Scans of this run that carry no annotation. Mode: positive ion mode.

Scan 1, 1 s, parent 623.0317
331.9424 Th, 1459
393.9627 Th, 2073
413.9691 Th, 1597
415.9652 Th, 1268
455.9825 Th, 2015
475.9891 Th, 2152
477.9839 Th, 3460
540.0032 Th, 9867
558.0135 Th, 3346
623.0331 Th, 10000

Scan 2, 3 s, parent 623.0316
393.9612 Th, 2130
413.9698 Th, 1456
415.9655 Th, 1132
455.9817 Th, 1847
475.9892 Th, 2504
477.9857 Th, 3504
540.0031 Th, 9769
541.0061 Th, 1436
558.0139 Th, 3267
623.0314 Th, 10000

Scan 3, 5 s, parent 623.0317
331.9419 Th, 1203
393.9625 Th, 2472
413.9684 Th, 1386
415.9668 Th, 1383
455.9808 Th, 2227
475.9904 Th, 2811
477.9847 Th, 3803
540.0038 Th, 9881
558.0140 Th, 3563
623.0318 Th, 10000

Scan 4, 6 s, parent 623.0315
393.9612 Th, 2284
413.9709 Th, 1347
415.9650 Th, 1264
455.9824 Th, 2010
475.9897 Th, 2286
477.9841 Th, 3495
540.0032 Th, 10000
541.0052 Th, 1250
558.0150 Th, 3352
623.0317 Th, 9683

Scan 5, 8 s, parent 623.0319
393.9621 Th, 2154
413.9685 Th, 1400
415.9644 Th, 1181
455.9814 Th, 1846
475.9881 Th, 2187
477.9847 Th, 3868
540.0036 Th, 9671
541.0074 Th, 1146
558.0148 Th, 2905
623.0322 Th, 10000

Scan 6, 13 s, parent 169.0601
86.9562 Th, 3096
102.9717 Th, 1433
104.9705 Th, 2993
118.9877 Th, 5083
120.9842 Th, 1460
122.9828 Th, 2932
123.9847 Th, 1164
137.0005 Th, 10000
138.0028 Th, 1724
138.9997 Th, 1477

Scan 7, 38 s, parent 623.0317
331.9426 Th, 1225
393.9627 Th, 1825
413.9700 Th, 1342
415.9656 Th, 1226
455.9831 Th, 1809
475.9883 Th, 2193
477.9854 Th, 3320
540.0028 Th, 10000
558.0140 Th, 2774
623.0319 Th, 9436

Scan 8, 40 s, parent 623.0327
393.9629 Th, 2164
413.9687 Th, 1340
415.9652 Th, 1157
455.9812 Th, 1904
475.9886 Th, 2333
477.9852 Th, 3388
540.0037 Th, 10000
541.0080 Th, 1205
558.0141 Th, 3291
623.0320 Th, 9811

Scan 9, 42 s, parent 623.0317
331.9423 Th, 1211
393.9623 Th, 2134
413.9697 Th, 1303
415.9653 Th, 1203
455.9815 Th, 1933
475.9888 Th, 2111
477.9843 Th, 3942
540.0037 Th, 10000
558.0145 Th, 3321
623.0317 Th, 9638

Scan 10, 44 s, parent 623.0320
331.9406 Th, 1262
393.9613 Th, 2385
413.9698 Th, 1418
455.9818 Th, 2072
475.9880 Th, 2191
477.9843 Th, 3700
540.0031 Th, 9719
541.0058 Th, 1219
558.0148 Th, 3244
623.0322 Th, 10000

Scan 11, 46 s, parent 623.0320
331.9429 Th, 1256
393.9620 Th, 2040
413.9702 Th, 1429
415.9658 Th, 1376
455.9815 Th, 2031
475.9893 Th, 2334
477.9843 Th, 3620
540.0025 Th, 9419
558.0153 Th, 3519
623.0323 Th, 10000

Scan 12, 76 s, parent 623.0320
331.9418 Th, 1256
393.9623 Th, 2023
413.9684 Th, 1272
455.9826 Th, 1731
475.9886 Th, 2196
477.9849 Th, 3150
540.0038 Th, 9287
541.0073 Th, 1423
558.0148 Th, 3219
623.0322 Th, 10000

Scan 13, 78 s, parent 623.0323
393.9623 Th, 2398
413.9700 Th, 1527
415.9659 Th, 1553
455.9817 Th, 1961
475.9886 Th, 1994
477.9847 Th, 3924
540.0035 Th, 9568
541.0059 Th, 1132
558.0152 Th, 3461
623.0312 Th, 10000

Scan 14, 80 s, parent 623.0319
393.9628 Th, 2196
413.9697 Th, 1460
415.9653 Th, 1262
455.9819 Th, 1888
475.9876 Th, 2344
477.9836 Th, 3630
540.0034 Th, 9805
541.0057 Th, 1304
558.0147 Th, 3151
623.0316 Th, 10000

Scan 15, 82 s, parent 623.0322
393.9619 Th, 2192
413.9693 Th, 1292
415.9637 Th, 1175
455.9820 Th, 2135
475.9884 Th, 2314
477.9846 Th, 3351
540.0034 Th, 9290
541.0065 Th, 1182
558.0142 Th, 3374
623.0315 Th, 10000

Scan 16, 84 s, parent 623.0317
331.9423 Th, 1130
393.9622 Th, 2060
413.9697 Th, 1446
415.9655 Th, 1136
455.9823 Th, 1727
475.9878 Th, 2260
477.9847 Th, 3557
540.0034 Th, 9207
558.0154 Th, 3132
623.0332 Th, 10000

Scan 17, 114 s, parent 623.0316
331.9415 Th, 1310
393.9620 Th, 2018
413.9691 Th, 1729
415.9645 Th, 1549
455.9827 Th, 1986
475.9873 Th, 2133
477.9850 Th, 3468
540.0035 Th, 8798
558.0144 Th, 3362
623.0319 Th, 10000

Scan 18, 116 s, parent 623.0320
393.9619 Th, 2469
413.9687 Th, 1404
415.9644 Th, 1296
455.9808 Th, 1710
475.9883 Th, 2187
477.9835 Th, 3546
540.0031 Th, 9747
541.0065 Th, 1335
558.0137 Th, 3409
623.0316 Th, 10000

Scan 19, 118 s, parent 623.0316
331.9420 Th, 1275
393.9633 Th, 1851
413.9700 Th, 1667
455.9821 Th, 2269
475.9883 Th, 2146
477.9853 Th, 3762
540.0034 Th, 9849
541.0038 Th, 1258
558.0145 Th, 3554
623.0319 Th, 10000

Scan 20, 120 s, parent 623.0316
393.9607 Th, 2054
413.9690 Th, 1499
415.9660 Th, 1390
455.9825 Th, 1819
475.9892 Th, 2412
477.9846 Th, 3800
540.0032 Th, 9478
541.0062 Th, 1377
558.0151 Th, 3339
623.0328 Th, 10000

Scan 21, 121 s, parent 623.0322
393.9626 Th, 1892
413.9691 Th, 1514
415.9648 Th, 1586
455.9822 Th, 2162
475.9879 Th, 2202
477.9842 Th, 3802
540.0032 Th, 9650
541.0084 Th, 1393
558.0151 Th, 3278
623.0322 Th, 10000

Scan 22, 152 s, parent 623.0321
331.9429 Th, 1186
393.9639 Th, 2043
413.9682 Th, 1554
415.9654 Th, 1150
455.9814 Th, 1778
475.9886 Th, 2735
477.9858 Th, 3965
540.0046 Th, 9992
558.0145 Th, 3207
623.0321 Th, 10000

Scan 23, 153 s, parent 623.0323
351.9498 Th, 939
393.9625 Th, 2449
413.9706 Th, 1389
415.9680 Th, 1157
455.9817 Th, 1927
475.9893 Th, 1952
477.9860 Th, 3371
540.0043 Th, 10000
558.0151 Th, 2958
623.0330 Th, 9684

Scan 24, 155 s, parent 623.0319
331.9416 Th, 1356
393.9622 Th, 2049
413.9709 Th, 1779
415.9663 Th, 1454
455.9813 Th, 1785
475.9897 Th, 2579
477.9834 Th, 3551
540.0032 Th, 10000
558.0159 Th, 3159
623.0319 Th, 9366

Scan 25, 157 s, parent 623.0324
331.9417 Th, 1188
393.9626 Th, 1915
413.9688 Th, 1461
415.9641 Th, 1134
455.9821 Th, 1767
475.9879 Th, 2278
477.9843 Th, 3686
540.0034 Th, 9671
558.0153 Th, 3229
623.0322 Th, 10000

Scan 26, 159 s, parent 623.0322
331.9426 Th, 1204
393.9623 Th, 2521
413.9684 Th, 1736
415.9666 Th, 1190
455.9818 Th, 1915
475.9898 Th, 2281
477.9852 Th, 3507
540.0035 Th, 10000
558.0139 Th, 3735
623.0315 Th, 9391

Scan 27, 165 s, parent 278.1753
105.0361 Th, 3901
117.0377 Th, 4609
155.0594 Th, 3735
179.0616 Th, 3499
191.0628 Th, 10000
204.0718 Th, 3542
205.0793 Th, 5601
218.0887 Th, 5718
233.1137 Th, 7695
278.1754 Th, 3550

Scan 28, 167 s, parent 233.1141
91.0189 Th, 3223
105.0356 Th, 2651
178.0532 Th, 3701
191.0639 Th, 4648
203.0647 Th, 9463
204.0714 Th, 5376
205.0783 Th, 5303
217.0797 Th, 3025
218.0890 Th, 10000
233.1160 Th, 4729

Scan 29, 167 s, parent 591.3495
233.1127 Th, 1207
278.1755 Th, 10000
279.1786 Th, 2551

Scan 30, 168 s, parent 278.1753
91.0179 Th, 5288
105.0360 Th, 4832
117.0380 Th, 5654
179.0616 Th, 3616
191.0632 Th, 10000
203.0647 Th, 3765
204.0717 Th, 3958
205.0799 Th, 4319
218.0889 Th, 6411
233.1146 Th, 5498

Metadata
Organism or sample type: Pseudo-nitzschia multistriata
Acquired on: impact HD
Run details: material: cells (endometabolome)
Dataset: Pseudo-nitzschia multistriata
